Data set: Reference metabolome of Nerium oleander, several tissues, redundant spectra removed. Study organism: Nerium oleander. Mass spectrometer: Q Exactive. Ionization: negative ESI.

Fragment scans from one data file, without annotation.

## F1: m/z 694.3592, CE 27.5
61.9882 (999)

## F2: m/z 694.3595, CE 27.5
61.9882 (999)

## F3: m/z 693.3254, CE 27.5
693.3233 (36), 472.3547 (13), 471.3480 (999), 227.1287 (15), 211.1340 (87), 209.1185 (66), 191.0560 (22), 61.9882 (13), 59.0137 (258)

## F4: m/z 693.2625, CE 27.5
353.0870 (11), 325.0929 (115), 256.1066 (18), 255.1027 (16), 227.0703 (14), 193.0605 (67), 192.0595 (102), 191.0561 (340), 179.0347 (14), 174.0485 (14), 173.0451 (53), 163.0400 (775), 135.0454 (24), 127.0400 (11), 119.0501 (999), 111.0451 (17), 109.0296 (14), 94.0379 (14), 93.0344 (78), 87.0087 (19), 85.0294 (49), 59.0139 (14)

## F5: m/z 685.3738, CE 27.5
685.3751 (239), 519.3353 (37), 487.3432 (397), 485.3296 (146), 476.3450 (47), 475.3423 (999), 473.3286 (347), 457.3313 (106), 455.3153 (33), 443.3518 (341), 442.3365 (27), 441.3381 (429), 439.3229 (47), 423.3277 (39), 386.6995 (26), 197.0215 (31), 191.0561 (111), 135.0457 (28), 92.1088 (60), 71.0501 (95), 59.0138 (26), 57.0344 (27)

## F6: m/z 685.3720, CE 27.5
685.3730 (352), 488.3466 (42), 487.3430 (999), 469.3325 (64), 449.1452 (130), 441.3378 (33), 423.3265 (71), 352.0798 (157), 308.0898 (55), 307.0818 (32), 197.0222 (62), 191.0558 (155), 179.0348 (110), 173.0455 (45), 151.0399 (69), 150.0325 (32), 135.0451 (449), 134.0370 (83), 133.0294 (34), 124.0166 (33), 93.0344 (168), 87.0088 (37)

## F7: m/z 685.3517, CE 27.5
650.3757 (12), 649.3749 (541), 647.3640 (12), 503.3329 (17), 483.9293 (13), 395.0850 (10), 282.7318 (10), 191.0562 (15), 163.0398 (22), 145.0295 (999), 121.0293 (10), 119.0506 (78), 117.0346 (222), 92.1017 (40)

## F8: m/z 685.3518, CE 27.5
649.3754 (800), 643.3107 (40), 586.7263 (38), 569.3652 (232), 445.9930 (42), 341.2518 (40), 279.2311 (44), 191.0559 (46), 145.0293 (996), 133.0292 (35), 125.1206 (46), 121.0292 (999), 119.0500 (762), 117.0346 (138), 78.0518 (34), 50.9162 (35)

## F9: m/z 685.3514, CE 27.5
650.3776 (15), 649.3743 (535), 647.3587 (191), 587.3718 (119), 562.7677 (13), 456.1582 (14), 438.6591 (13), 354.2039 (12), 191.0565 (99), 178.0269 (14), 163.0395 (81), 161.0245 (223), 145.0294 (999), 135.0448 (63), 133.0293 (74), 119.0501 (200), 117.0345 (217), 98.1305 (11), 92.1016 (23), 51.0095 (10)

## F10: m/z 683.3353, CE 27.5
647.3588 (439), 603.3674 (61), 585.3609 (93), 530.5016 (10), 377.7310 (10), 239.8020 (11), 191.0556 (63), 161.0242 (83), 151.0031 (12), 145.0294 (999), 133.0293 (34), 121.0294 (13), 119.0500 (207), 117.0345 (195), 85.0293 (13), 61.9883 (10), 59.0136 (14)

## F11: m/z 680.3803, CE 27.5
61.9883 (999)

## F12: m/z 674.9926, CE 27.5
559.0487 (11), 532.9837 (75), 374.9922 (414), 359.0146 (76), 217.0029 (999), 201.0256 (63), 174.9923 (322), 132.9816 (18), 59.0137 (639)

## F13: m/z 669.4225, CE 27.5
633.3792 (46), 532.2750 (43), 488.3496 (70), 487.3434 (999), 305.0106 (39), 224.8300 (38), 191.0573 (47), 181.0716 (218), 165.9739 (36), 163.1514 (39), 145.0293 (172), 83.9100 (37), 81.1120 (37), 71.9930 (37), 71.0137 (33), 66.0031 (33), 65.9996 (35), 61.9883 (51), 59.0137 (42)

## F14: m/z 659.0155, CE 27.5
517.0067 (50), 374.9923 (326), 359.0146 (235), 217.0029 (999), 201.0257 (185), 174.9923 (329), 157.0355 (12), 132.9819 (25), 59.0137 (793)

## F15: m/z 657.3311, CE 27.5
116.9284 (999), 99.9256 (94)

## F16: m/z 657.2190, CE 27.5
621.4030 (41), 311.0567 (11), 286.0433 (10), 285.0404 (999), 217.0507 (11), 211.1348 (21), 209.1182 (23), 191.0564 (48), 175.0396 (36), 151.0039 (52), 149.0243 (32), 133.0293 (109), 109.0292 (11), 107.0137 (26), 93.0344 (11), 71.0137 (10), 61.9882 (12), 59.0137 (47)

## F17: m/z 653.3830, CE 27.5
653.3795 (85), 617.4059 (999), 571.3375 (56), 500.6869 (56), 384.8139 (50), 325.0664 (60), 191.0560 (219), 165.0189 (85), 121.0291 (217), 104.8701 (41), 92.1094 (88), 66.0992 (38), 64.9669 (38), 61.9882 (45), 59.0139 (45)

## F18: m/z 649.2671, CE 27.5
649.2666 (999), 575.2283 (170), 531.2031 (56), 517.1878 (269), 473.1971 (103), 472.1900 (31), 458.1707 (72), 250.2337 (22), 231.1398 (26), 225.1620 (26), 199.8666 (26), 152.9959 (29), 107.0494 (20), 71.0844 (19)

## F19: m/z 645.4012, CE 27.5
59.0138 (999)

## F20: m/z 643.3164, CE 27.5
643.3167 (999), 583.2946 (141), 485.3280 (30), 467.3174 (26), 247.9702 (23), 138.9801 (38), 78.9592 (110), 78.9548 (20), 76.9120 (19), 74.9112 (18), 61.9882 (22)

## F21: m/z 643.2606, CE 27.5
467.0997 (21), 421.1872 (210), 211.0976 (500), 196.0740 (341), 191.0559 (183), 181.0504 (239), 161.0246 (10), 151.0037 (49), 135.0450 (83), 96.9599 (24), 93.0344 (25), 88.9879 (60), 85.0291 (29), 61.9882 (141), 59.0138 (999)

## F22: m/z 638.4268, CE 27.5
456.3079 (10), 313.7044 (11), 61.9882 (999), 59.0137 (15)

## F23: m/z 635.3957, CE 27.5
635.3950 (999), 605.2410 (12), 487.3446 (16), 469.3326 (42), 455.3156 (15), 265.2893 (13), 165.0560 (175), 147.0451 (12), 147.0350 (13), 146.0329 (51), 145.0295 (142), 119.0502 (22), 117.0344 (27), 71.9488 (10), 61.9883 (11), 59.0138 (146)

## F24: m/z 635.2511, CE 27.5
635.2518 (999), 576.2375 (85), 575.2289 (257), 505.2285 (31), 490.2032 (26), 489.1916 (28), 488.1854 (83), 487.1802 (24), 475.1772 (36), 474.1721 (46), 473.1559 (69), 459.1912 (30), 445.1635 (38), 399.1393 (185), 253.2181 (31), 227.0338 (23), 171.1027 (314), 152.9959 (109), 78.9589 (72), 76.9734 (16)

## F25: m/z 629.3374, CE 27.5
629.3373 (999), 518.6072 (23), 471.3471 (195), 470.5668 (23), 138.9801 (26), 78.9590 (35), 59.9050 (16), 59.0137 (79), 56.0013 (22)

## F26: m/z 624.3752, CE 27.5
61.9883 (999)

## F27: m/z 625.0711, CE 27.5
527.1034 (51), 335.0399 (15), 315.0711 (12), 309.1196 (13), 191.0559 (147), 152.0107 (15), 139.0399 (14), 108.0216 (19), 98.9557 (13), 96.9599 (999), 93.0344 (11), 85.0295 (19), 79.9572 (19), 75.0086 (10), 59.0137 (13)

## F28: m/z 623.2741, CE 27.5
117.9284 (12), 117.0194 (13), 116.9284 (999), 99.9257 (67), 59.0138 (11)

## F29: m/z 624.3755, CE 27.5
61.9882 (999)

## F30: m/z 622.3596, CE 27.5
61.9882 (999)

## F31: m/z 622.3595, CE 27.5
61.9882 (999)

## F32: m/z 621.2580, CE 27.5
585.2347 (27), 257.0816 (48), 213.0920 (76), 117.9285 (12), 117.0191 (21), 116.9719 (11), 116.9284 (999), 107.0501 (26), 106.0422 (13), 99.9256 (74), 73.0294 (14)

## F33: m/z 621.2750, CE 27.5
573.2544 (41), 503.3376 (36), 137.0243 (15), 117.0193 (56), 116.9284 (999), 115.9204 (33), 99.9256 (87), 92.1013 (11), 73.0294 (29)

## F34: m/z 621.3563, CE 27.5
610.2104 (427), 485.3269 (504), 366.3825 (471), 291.7741 (394), 191.0552 (773), 174.0265 (425), 145.0294 (791), 119.1010 (471), 116.9282 (740), 91.8589 (385), 78.9593 (999), 61.9884 (422)

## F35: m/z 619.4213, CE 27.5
191.0562 (26), 61.9882 (14), 59.0137 (999)

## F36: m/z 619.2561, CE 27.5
619.2564 (576), 587.2310 (61), 534.2218 (16), 533.2199 (664), 532.2110 (66), 518.1959 (367), 517.1865 (11), 503.1706 (15), 474.2073 (46), 473.1986 (146), 460.1876 (36), 459.1828 (999), 447.4930 (10), 431.1890 (10), 430.1768 (32), 429.1737 (27), 416.1641 (188), 415.1563 (40), 401.1389 (17)

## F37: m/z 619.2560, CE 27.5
619.2561 (647), 587.2291 (45), 533.2194 (609), 532.2111 (62), 518.1953 (425), 517.1923 (14), 503.1731 (21), 501.1913 (15), 485.1584 (11), 474.2055 (38), 473.1977 (165), 460.1851 (21), 459.1827 (999), 444.1536 (12), 434.1754 (14), 430.1774 (48), 429.1715 (12), 416.1648 (165), 415.1567 (41), 401.1408 (31), 277.2170 (55), 238.8854 (11)

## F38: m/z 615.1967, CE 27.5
363.1663 (11), 352.0799 (15), 191.0560 (61), 135.0450 (11), 96.9599 (999), 93.0343 (17), 79.9572 (16), 78.9589 (38)

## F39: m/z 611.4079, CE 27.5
117.5768 (999), 112.6258 (930), 99.1337 (793), 80.1429 (783), 65.0369 (680), 55.1512 (674)

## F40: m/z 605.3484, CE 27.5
605.3480 (999), 483.3107 (882), 475.8782 (40), 465.3010 (319), 387.2265 (40), 382.2826 (33), 375.0594 (36), 286.1161 (39), 266.9209 (40), 121.0295 (45), 92.1091 (73), 71.0500 (63), 61.9882 (33)

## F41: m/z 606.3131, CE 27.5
191.0566 (13), 96.9602 (10), 61.9882 (999), 59.0139 (14)

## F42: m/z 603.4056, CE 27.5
603.4056 (820), 145.0294 (999), 121.0294 (10), 119.0500 (44), 117.0344 (213)

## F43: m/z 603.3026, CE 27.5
543.3328 (428), 543.2554 (22), 483.3114 (136), 465.2988 (77), 447.3452 (15), 399.0672 (17), 359.9632 (15), 350.8642 (16), 285.8075 (16), 191.0556 (27), 145.0292 (25), 116.9283 (95), 109.0708 (16), 91.0271 (14), 89.0243 (101), 88.9879 (999), 87.0087 (15), 78.9590 (16), 71.0501 (28), 60.9930 (188), 59.0137 (18)

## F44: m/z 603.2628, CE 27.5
603.2647 (66), 574.2546 (20), 573.2524 (451), 559.2729 (53), 191.0571 (14), 169.9309 (18), 116.9280 (35), 115.9206 (999), 100.9335 (130), 99.9257 (164), 98.9557 (22), 96.9600 (50)

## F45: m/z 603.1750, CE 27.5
603.1754 (187), 559.1853 (51), 191.0561 (84), 184.9184 (10), 117.9284 (11), 116.9283 (999), 115.9205 (269), 100.9333 (33), 99.9256 (151), 98.9557 (85), 96.9599 (163), 82.9540 (350), 71.0136 (19), 59.0137 (33)

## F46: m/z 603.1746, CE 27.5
603.1752 (187), 559.1848 (45), 517.1726 (16), 481.1518 (15), 191.0562 (50), 116.9285 (999), 115.9206 (254), 100.9334 (42), 99.9258 (157), 98.9640 (17), 98.9559 (92), 96.9600 (141), 82.9542 (142), 59.0138 (22)

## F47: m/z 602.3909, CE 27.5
61.9882 (999)

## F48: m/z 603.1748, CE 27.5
603.1750 (184), 585.2354 (11), 559.1843 (50), 523.1617 (14), 517.1738 (17), 481.1517 (15), 191.0561 (48), 142.9436 (16), 116.9284 (999), 115.9206 (239), 100.9334 (31), 99.9257 (142), 98.9642 (14), 98.9558 (98), 96.9599 (175), 85.0295 (13), 82.9541 (114), 59.0137 (26)

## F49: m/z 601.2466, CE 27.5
601.2475 (451), 116.9285 (40), 116.9210 (13), 115.9206 (999), 100.9336 (95), 99.9257 (146), 98.9559 (24), 96.9694 (64), 96.9600 (47), 78.9587 (42)

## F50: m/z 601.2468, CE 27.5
601.2478 (373), 571.2346 (23), 191.0554 (14), 116.9284 (32), 116.9209 (10), 115.9206 (999), 100.9334 (88), 99.9257 (85), 99.0086 (12), 98.9557 (14), 96.9694 (48), 96.9600 (50), 84.9513 (13), 78.9588 (48)

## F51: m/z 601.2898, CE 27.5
227.0710 (17), 191.0556 (21), 96.9600 (999), 79.9572 (16), 78.9589 (59)

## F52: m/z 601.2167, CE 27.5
191.0558 (14), 114.9341 (18), 96.9599 (999), 80.9166 (21), 79.9573 (13), 78.9590 (10), 59.0137 (47)

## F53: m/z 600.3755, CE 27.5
61.9883 (999)

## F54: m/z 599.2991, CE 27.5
503.3273 (28), 502.3268 (34), 501.3223 (487), 483.3113 (27), 471.3104 (36), 453.3014 (30), 389.2057 (19), 191.0561 (24), 176.9962 (14), 168.0945 (17), 155.0862 (16), 148.0795 (18), 113.9266 (21), 104.1387 (16), 96.9694 (999), 96.9600 (317), 92.1082 (50), 82.9544 (41), 78.9589 (636), 61.9883 (115), 61.9186 (17), 59.0139 (16)

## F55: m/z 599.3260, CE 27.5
503.3376 (999), 485.3233 (58), 457.3304 (54), 441.3355 (60), 191.0560 (133), 116.9281 (30), 109.1280 (29), 96.9695 (188), 96.9599 (427), 94.9807 (43), 85.0293 (29), 84.9513 (52), 78.9590 (106), 71.0139 (31), 61.9882 (64), 59.0138 (317)

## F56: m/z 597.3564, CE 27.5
577.2766 (915), 472.3664 (999), 147.4527 (931), 119.2321 (972), 96.6604 (742), 61.2280 (680), 55.9883 (686), 54.8142 (679)

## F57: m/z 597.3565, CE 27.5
364.0606 (304), 253.5315 (285), 249.4994 (241), 116.9284 (999), 80.1445 (220), 72.4341 (241), 66.9202 (206), 65.3728 (265), 62.3220 (249), 54.8195 (278)

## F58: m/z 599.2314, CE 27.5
599.2318 (699), 569.2235 (82), 555.2820 (23), 551.2170 (20), 499.3083 (31), 473.1650 (63), 360.0854 (21), 256.2618 (22), 191.0560 (26), 149.8575 (19), 116.9285 (412), 115.9206 (999), 100.9333 (116), 99.9257 (345), 99.0085 (21), 96.9693 (188), 96.9600 (101), 85.0297 (21), 84.9512 (19), 78.9590 (105), 61.9883 (72), 59.0138 (235)

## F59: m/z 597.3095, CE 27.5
503.3282 (46), 502.3250 (65), 501.3225 (999), 483.3121 (105), 471.3134 (12), 409.3122 (39), 391.3005 (58), 379.2990 (19), 340.7498 (12), 218.0570 (12), 199.9054 (10), 178.0567 (10), 176.1880 (10), 147.1238 (11), 101.0605 (12), 96.9606 (11), 94.9811 (13), 94.9247 (17), 92.1007 (23), 71.0501 (17), 67.0623 (10)

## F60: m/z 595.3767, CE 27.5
557.4409 (999), 455.8857 (681), 359.2624 (569), 244.8781 (549), 193.8730 (500), 191.0562 (644), 178.9477 (534), 151.0572 (538), 93.0346 (555)

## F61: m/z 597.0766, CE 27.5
481.0996 (19), 353.0876 (44), 259.0246 (12), 192.0591 (15), 191.0561 (169), 163.0397 (13), 161.0243 (13), 119.0501 (17), 96.9599 (999), 93.0345 (19), 85.0297 (14), 79.9572 (19)

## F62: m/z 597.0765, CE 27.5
537.2579 (10), 191.0555 (13), 167.0347 (22), 165.0553 (20), 150.0323 (19), 133.0292 (15), 125.0242 (11), 96.9599 (999), 79.9570 (16), 78.9588 (17)

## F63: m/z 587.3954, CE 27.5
587.3954 (999), 343.0938 (12), 322.1786 (15), 271.0600 (13), 263.9711 (16), 191.0556 (21), 115.9208 (15), 69.9619 (13), 59.0139 (18)
